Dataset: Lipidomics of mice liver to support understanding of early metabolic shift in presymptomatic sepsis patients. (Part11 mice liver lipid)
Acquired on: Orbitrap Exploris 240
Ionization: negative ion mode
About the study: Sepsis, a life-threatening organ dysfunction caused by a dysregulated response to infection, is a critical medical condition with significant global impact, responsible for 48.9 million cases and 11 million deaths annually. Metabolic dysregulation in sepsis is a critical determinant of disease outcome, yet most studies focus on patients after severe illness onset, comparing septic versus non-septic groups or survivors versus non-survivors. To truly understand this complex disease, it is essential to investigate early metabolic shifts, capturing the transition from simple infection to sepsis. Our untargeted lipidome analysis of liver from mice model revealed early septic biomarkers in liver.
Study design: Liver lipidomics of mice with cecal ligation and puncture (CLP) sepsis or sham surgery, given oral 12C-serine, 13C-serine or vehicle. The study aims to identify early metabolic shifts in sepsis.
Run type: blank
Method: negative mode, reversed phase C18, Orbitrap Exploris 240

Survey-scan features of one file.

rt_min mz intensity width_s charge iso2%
13.45 712.838 7.9e4 136 - -
13.49 302.899 5.8e4 76 - -
13.54 780.825 5.5e4 48 - -
13.58 492.898 6.9e4 169 - -
13.59 203.087 1.6e5 46 - -
13.61 576.863 1.6e5 510 - -
13.61 203.074 7.7e4 49 - -
13.61 566.835 7.3e4 70 - -
13.61 1173.291 6.4e4 3 - -
13.61 358.860 6.3e4 80 - -
13.61 462.879 5.6e4 17 - -
13.62 1243.254 1.2e5 4 1 -
13.62 1175.287 9.8e4 3 1 -
13.62 1174.291 8.0e4 3 - -
13.63 644.851 1.2e5 56 - -
13.66 368.889 1.8e5 308 - -
13.67 310.931 3.8e5 420 - -
13.78 634.822 6.9e4 49 - -
13.87 721.415 6.2e4 94 - -
13.92 1317.274 9.9e4 4 1 -
14.04 637.589 6.2e4 8 1 -
14.07 378.918 4.2e5 309 - -
14.13 438.874 5.4e4 51 - -
14.21 1392.294 7.6e4 3 1 94
14.23 370.886 6.8e4 228 - -
14.24 679.368 6.4e4 55 - -
14.34 254.917 7.5e4 194 - -
14.84 609.594 1.1e5 3 1 -
14.96 300.902 1.5e5 238 - -
15.03 656.815 5.4e4 20 - -
15.05 560.886 5.7e4 78 - -
15.27 598.854 7.5e4 238 - -
15.33 530.867 6.9e4 199 - -
15.37 666.842 6.4e4 134 - -
15.53 768.709 5.5e4 7 - -
15.55 395.908 9.2e4 253 - -
15.63 436.877 1.1e5 305 - -
15.64 284.924 6.3e4 56 - -
15.67 805.623 7.0e4 51 - -
15.73 446.906 2.5e5 311 - -
15.80 322.904 5.8e4 153 - -
15.89 796.740 5.7e4 8 - -
15.90 504.864 1.2e5 295 - -
16.21 498.915 6.4e4 51 - -
16.24 379.932 5.5e4 15 - -
16.66 216.937 5.8e4 102 - -
16.70 667.857 5.4e4 33 - -
16.71 630.811 6.2e4 18 1 -
16.75 327.921 7.5e4 97 - -
16.82 640.839 1.1e5 223 - -
16.84 877.662 8.4e4 7 1 -
16.85 226.966 2.0e5 289 - -
16.85 352.912 9.0e4 174 - -
16.85 786.842 7.9e4 107 - -
16.85 599.870 6.6e4 77 - -
16.85 588.826 5.5e4 8 - -
16.86 582.880 2.1e5 278 - -
16.86 491.359 2.0e5 10 1 9
16.87 377.273 2.0e5 246 - -
16.87 919.707 1.3e5 6 1 -
16.87 718.854 1.1e5 212 - -
16.87 344.135 5.5e4 4 - -
16.88 650.867 1.5e5 287 - -
16.88 572.852 1.2e5 260 - -
16.89 463.896 6.4e4 69 - -
17.04 531.883 7.0e4 141 - -
17.16 708.826 8.8e4 209 - -
17.29 788.777 5.6e4 43 - -
17.41 854.830 5.5e4 99 - -
17.50 265.148 7.2e4 32 - -
17.72 642.837 5.9e4 9 - -
18.11 679.819 5.5e4 35 - -
18.12 296.890 1.8e5 236 - -
18.25 203.082 7.8e4 47 - -
18.27 655.816 5.8e4 5 - -
18.45 297.153 1.4e5 232 - -
18.61 329.085 7.6e4 115 - -
18.71 230.900 8.3e4 143 - -
18.75 447.143 6.6e4 7 - -
18.79 288.858 6.2e4 64 - -
18.81 350.928 5.8e4 19 - -
18.84 313.880 7.8e4 116 - -
18.96 325.184 3.0e5 370 1 7
19.01 312.172 6.2e4 127 - -
19.03 517.842 6.2e4 19 - -
19.03 365.140 5.5e4 18 - -
19.08 223.985 7.2e4 106 - -
19.08 286.861 6.4e4 40 - -
19.10 366.874 8.2e4 202 - -
19.10 425.865 7.2e4 41 - -
19.16 421.226 1.2e5 145 - -
19.16 291.200 8.1e4 53 - -
19.18 277.184 9.9e4 132 - -
19.19 228.903 1.1e5 232 - -
19.24 339.200 1.6e5 287 - -
19.25 384.896 5.6e4 24 - -
19.28 379.156 9.2e4 223 - -
19.31 561.840 5.8e4 30 - -
19.34 393.171 1.1e5 110 - -
19.35 357.877 8.4e4 194 - -
19.36 407.187 5.5e4 23 - -
19.38 315.877 5.4e4 84 - -
19.41 364.877 1.2e5 185 - -
19.42 628.795 5.8e4 14 - -
19.43 394.891 1.3e5 3 - -
19.43 326.903 5.9e4 4 - -
19.52 554.890 6.3e4 18 - -
19.54 449.855 5.4e4 74 - -
19.55 432.865 1.3e5 202 - -
19.60 326.904 9.2e4 3 - -
19.62 342.969 6.1e4 31 - -
19.76 326.903 7.7e4 6 - -
19.76 384.862 5.8e4 11 - -
19.76 694.786 5.7e4 23 - -
19.81 721.804 8.3e4 41 - -
19.81 558.811 5.7e4 72 - -
19.81 381.958 5.7e4 72 - -
19.85 653.817 6.9e4 93 - -
19.89 434.862 7.9e4 57 - -
19.89 747.806 5.3e4 17 - -
19.92 844.799 6.1e4 9 - -
19.93 326.903 6.7e4 3 - -
19.95 799.820 1.0e5 95 - -
19.96 469.913 2.2e5 168 - -
19.96 621.861 8.3e4 9 - -
19.97 568.840 1.6e5 193 - -
19.97 788.778 8.0e4 7 - -
19.97 626.798 7.1e4 91 - -
20.05 856.764 5.6e4 100 - -
20.05 976.764 5.6e4 28 - -
20.06 557.833 1.5e5 3 - -
20.06 263.889 6.3e4 83 - -
20.08 452.884 5.5e4 58 - -
20.12 527.872 1.5e5 195 - -
20.15 206.994 7.7e4 69 - -
20.19 333.938 3.3e5 206 - -
20.21 935.794 5.7e4 17 - -
20.22 315.041 6.7e4 15 - -
20.27 394.891 1.5e5 5 - -
20.27 326.903 9.3e4 3 - -
20.27 502.138 7.1e4 26 - -
20.27 258.916 5.8e4 4 - -
20.28 461.881 5.7e4 74 - -
20.29 500.852 1.7e5 191 - -
20.30 393.893 7.5e4 97 - -
20.33 410.956 6.2e4 15 - -
20.34 298.887 1.3e5 221 - -
20.34 201.071 1.2e5 5 - -
20.34 830.761 5.7e4 19 - -
20.35 553.874 7.0e4 40 - -
20.35 762.773 5.5e4 83 - -
20.37 622.877 5.3e4 13 - -
20.38 815.793 5.6e4 7 - -
20.40 560.808 5.3e4 28 - -
20.43 326.903 8.5e4 5 - -
20.43 384.862 6.2e4 7 - -
20.43 870.803 5.6e4 9 - -
20.43 825.824 5.4e4 14 - -
20.46 243.953 9.8e4 66 - -
20.48 976.764 5.8e4 24 - -
20.49 595.859 1.7e5 147 - -
20.50 599.870 6.1e4 20 - -
20.53 204.940 6.4e4 11 - -
20.54 240.929 1.9e5 210 - -
20.54 585.830 8.4e4 24 - -
20.54 694.785 6.4e4 28 - -
20.54 993.752 5.8e4 7 - -
20.60 265.951 2.6e5 220 - -
20.60 394.891 2.0e5 3 - -
20.60 326.903 1.2e5 4 - -
20.60 638.824 1.1e5 106 - -
20.60 462.878 8.8e4 4 - -
20.61 485.886 6.6e4 84 - -
20.61 679.818 6.2e4 43 - -
20.61 842.787 5.8e4 47 - -
20.65 597.856 6.1e4 51 - -
20.65 791.791 5.6e4 19 - -
20.66 789.790 6.0e4 32 - -
20.68 697.816 6.6e4 14 - -
20.69 461.159 6.4e4 46 - -
20.71 212.911 1.1e5 132 - -
20.73 325.906 7.6e4 47 - -
20.73 720.789 7.5e4 36 - -
20.75 401.925 2.2e5 135 - -
20.75 665.843 6.1e4 76 - -
20.75 232.915 6.0e4 16 - -
20.76 529.869 6.8e4 53 - -
20.76 611.832 5.7e4 56 - -
20.77 459.884 1.3e5 176 - -
20.79 663.846 1.5e5 104 - -
20.80 238.932 5.0e5 260 - -
20.80 391.897 1.3e5 197 - -
20.81 458.867 9.1e4 40 - -
20.81 261.892 7.7e4 24 - -
20.84 652.802 7.5e4 92 - -
20.86 368.907 7.1e4 18 - -
20.89 323.909 1.7e5 212 - -
20.89 255.922 1.3e5 222 - -
20.89 529.146 5.4e4 60 - -
20.91 376.952 8.6e4 29 - -
